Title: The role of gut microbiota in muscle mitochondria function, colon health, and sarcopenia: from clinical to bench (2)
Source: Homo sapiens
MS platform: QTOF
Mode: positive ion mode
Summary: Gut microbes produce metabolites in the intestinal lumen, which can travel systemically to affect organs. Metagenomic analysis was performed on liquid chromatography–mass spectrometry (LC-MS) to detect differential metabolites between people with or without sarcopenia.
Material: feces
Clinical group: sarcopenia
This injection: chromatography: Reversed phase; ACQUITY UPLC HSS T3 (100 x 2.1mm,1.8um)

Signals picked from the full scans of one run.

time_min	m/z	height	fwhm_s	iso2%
8.48	356.352	9.7e2	6	-
8.48	454.292	5.3e2	3	-
8.48	415.320	4.8e2	3	-
8.50	397.308	4.2e2	2	-
8.50	89.060	2.8e2	6	-
8.50	885.819	1.1e3	3	-
8.50	1029.902	1.0e3	3	-
8.50	1011.891	4.1e2	2	-
8.50	392.254	3.7e2	2	-
8.51	473.325	8.5e2	4	-
8.51	531.328	5.4e2	8	-
8.52	415.211	1.1e3	3	-
8.53	437.192	3.4e2	2	-
8.53	346.258	2.9e2	6	-
8.55	961.840	1.0e3	3	-
8.55	817.756	5.3e2	3	-
8.55	943.828	4.2e2	2	-
8.55	269.081	4.8e2	3	-
8.55	818.760	4.6e2	2	-
8.56	482.346	8.1e2	3	-
8.56	457.331	5.1e2	23	-
8.57	314.341	8.4e2	7	-
8.57	475.341	3.9e2	21	-
8.57	496.339	3.9e2	3	-
8.57	302.283	3.2e2	4	-
8.58	307.227	1.6e3	5	-
8.58	347.219	1.5e3	4	-
8.58	298.246	4.8e2	45	-
8.58	289.216	3.5e2	3	-
8.60	839.745	3.9e2	2	-
8.60	857.757	8.5e2	3	-
8.60	570.457	2.9e2	9	-
8.62	949.745	5.5e2	3	-
8.64	245.151	9.8e2	3	-
8.64	351.213	3.6e2	6	-
8.65	439.357	7.3e2	4	-
8.65	157.974	5.6e2	61	-
8.65	445.331	3.2e2	3	-
8.65	845.680	5.5e2	2	-
8.65	470.326	3.7e2	5	-
8.65	291.194	3.3e2	5	-
8.66	847.697	1.1e3	3	-
8.66	333.203	4.5e2	57	-
8.66	807.704	4.5e2	2	-
8.66	439.278	3.2e2	3	-
8.66	309.205	2.8e2	3	-
8.67	279.232	1.4e3	75	-
8.67	444.366	1.3e3	5	-
8.67	825.714	8.0e2	3	-
8.67	417.296	5.9e2	3	-
8.67	320.228	3.1e2	6	-
8.68	542.488	4.1e2	2	-
8.68	346.258	2.7e2	3	-
8.69	399.358	6.0e2	3	-
8.70	335.219	3.6e2	6	-
8.70	332.279	4.1e2	49	-
8.70	468.370	3.0e2	2	-
8.70	82.998	2.8e2	9	-
8.71	526.431	2.7e2	14	-
8.73	685.611	4.6e2	2	-
8.74	703.621	1.5e3	3	-
8.74	631.580	5.0e2	2	-
8.74	95.085	3.6e2	18	-
8.74	777.600	4.8e2	4	-
8.75	89.060	3.1e2	4	-
8.76	441.336	1.6e3	10	-
8.76	459.346	1.4e3	5	-
8.76	442.345	6.0e2	15	-
8.77	517.349	1.8e3	10	-
8.77	411.358	5.9e2	4	-
8.78	424.342	1.3e3	7	-
8.78	130.108	4.0e2	43	-
8.78	472.341	3.4e2	2	-
8.78	448.342	3.3e2	5	-
8.79	104.108	4.3e2	3	-
8.79	426.346	2.8e2	7	-
8.80	501.354	9.8e2	19	-
8.82	675.552	4.7e2	2	-
8.82	471.272	4.6e2	3	-
8.83	498.378	4.5e2	2	-
8.84	461.361	3.6e2	19	-
8.84	358.259	8.9e2	3	-
8.85	277.180	1.7e3	3	-
8.85	341.232	1.2e3	3	-
8.86	262.981	5.6e2	27	-
8.86	379.187	3.7e2	2	-
8.86	412.342	2.9e2	5	-
8.87	393.261	6.0e2	3	-
8.87	497.324	3.1e2	13	-
8.87	470.326	2.8e2	12	-
8.88	337.235	9.0e2	16	-
8.88	353.268	4.3e2	10	-
8.88	165.090	3.1e2	5	-
8.89	387.252	6.8e2	8	-
8.89	320.228	2.8e2	6	-
8.89	482.405	3.2e2	4	-
8.90	124.024	7.6e2	56	-
8.90	470.384	4.7e2	7	-
8.92	427.245	5.0e2	6	-
8.92	158.964	3.1e2	13	-
8.92	181.122	2.9e2	5	-
8.93	457.331	1.6e3	3	-
8.93	439.320	5.0e2	4	-
8.94	475.341	1.1e3	3	-
8.94	351.214	3.4e2	15	-
8.95	529.889	6.3e2	95	-
8.95	207.159	3.1e2	7	-
8.97	322.245	3.7e2	4	-
8.97	320.227	2.8e2	4	-
8.98	480.308	6.0e2	4	-
8.98	455.351	3.8e2	2	-
8.99	374.363	3.0e2	5	-
9.00	321.242	1.7e3	7	-
9.00	478.322	2.8e2	2	-
9.01	393.261	4.8e2	9	-
9.01	407.276	4.5e2	6	-
9.01	425.373	2.9e2	3	-
9.02	477.357	3.9e2	3	-
9.02	518.352	2.8e2	4	-
9.03	349.273	6.8e2	7	-
9.03	496.362	4.5e2	3	-
9.04	452.321	5.4e2	16	-
9.04	460.350	2.9e2	2	-
9.05	320.228	3.0e2	2	-
9.07	522.354	1.0e3	5	-
9.07	293.210	5.0e2	13	-
9.07	309.205	2.4e2	5	-
9.09	457.277	3.7e2	13	-
9.09	544.337	2.9e2	3	-
9.11	429.260	4.8e2	2	-
9.12	228.129	5.9e2	88	-
9.12	349.198	5.3e2	6	-
9.12	295.190	4.3e2	3	-
9.12	249.149	3.5e2	2	-
9.14	431.311	6.2e2	7	-
9.14	453.293	5.5e2	6	-
9.14	80.948	4.7e2	90	-
9.14	89.060	3.3e2	3	-
9.19	306.307	3.9e2	9	-
9.19	351.214	2.8e2	11	-
9.19	570.915	2.7e2	6	-
9.20	293.211	4.0e2	4	-
9.20	320.228	2.7e2	6	-
9.21	158.964	3.2e2	12	-
9.22	358.368	5.4e2	11	-
9.22	389.266	4.4e2	3	-
9.24	335.219	4.3e2	56	-
9.24	383.279	1.7e3	4	-
9.24	423.272	7.1e2	4	-
9.24	401.344	2.5e2	6	-
9.25	343.223	8.0e2	3	-
9.25	517.333	5.4e2	9	-
9.27	461.362	1.4e3	11	-
9.27	165.091	9.6e2	8	-
9.27	205.143	7.9e2	91	-
9.27	452.372	4.0e2	6	-
9.29	322.273	3.0e2	2	-
9.33	281.172	3.2e2	4	-
9.34	462.365	3.6e2	3	-
9.35	532.337	9.7e2	5	-
9.36	470.383	4.8e2	7	-
9.36	89.060	3.1e2	8	-
9.37	517.346	2.9e2	3	-
9.37	293.211	2.4e2	4	-
9.38	625.263	6.8e2	3	-
9.38	497.323	7.2e2	3	-
9.39	130.108	3.9e2	27	-
9.42	570.457	2.5e2	15	-
9.44	570.915	3.5e2	20	-
9.45	317.248	1.1e3	3	-
9.45	391.224	9.8e2	4	-
9.45	411.321	5.3e2	3	-
9.48	157.018	3.4e2	3	-
9.48	427.360	2.9e2	8	-
9.48	474.378	7.1e2	4	-
9.48	320.228	3.3e2	4	-
9.49	104.993	9.7e2	81	-
9.50	386.398	4.1e2	5	-
9.50	229.141	4.0e2	58	-
9.51	415.284	1.1e3	3	-
9.51	425.341	9.1e2	5	-
9.51	395.276	6.4e2	3	-
9.51	207.159	3.0e2	5	-
9.53	455.276	7.8e2	4	-
9.53	526.431	3.7e2	27	-
9.53	502.358	8.1e2	7	-
9.53	158.964	3.5e2	23	-
9.54	107.967	7.5e2	91	-
9.55	443.351	1.8e3	6	-
9.55	499.339	8.9e2	5	-
9.56	441.335	9.1e2	7	-
9.56	279.159	6.1e2	5	-
9.56	479.372	4.5e2	4	-
9.57	301.141	1.2e3	4	-
9.57	149.023	1.0e3	5	-
9.57	413.304	4.3e2	4	-
9.57	570.456	3.1e2	4	-
9.58	436.305	6.0e2	3	-
9.58	453.297	5.6e2	2	-
9.58	419.279	1.6e3	3	-
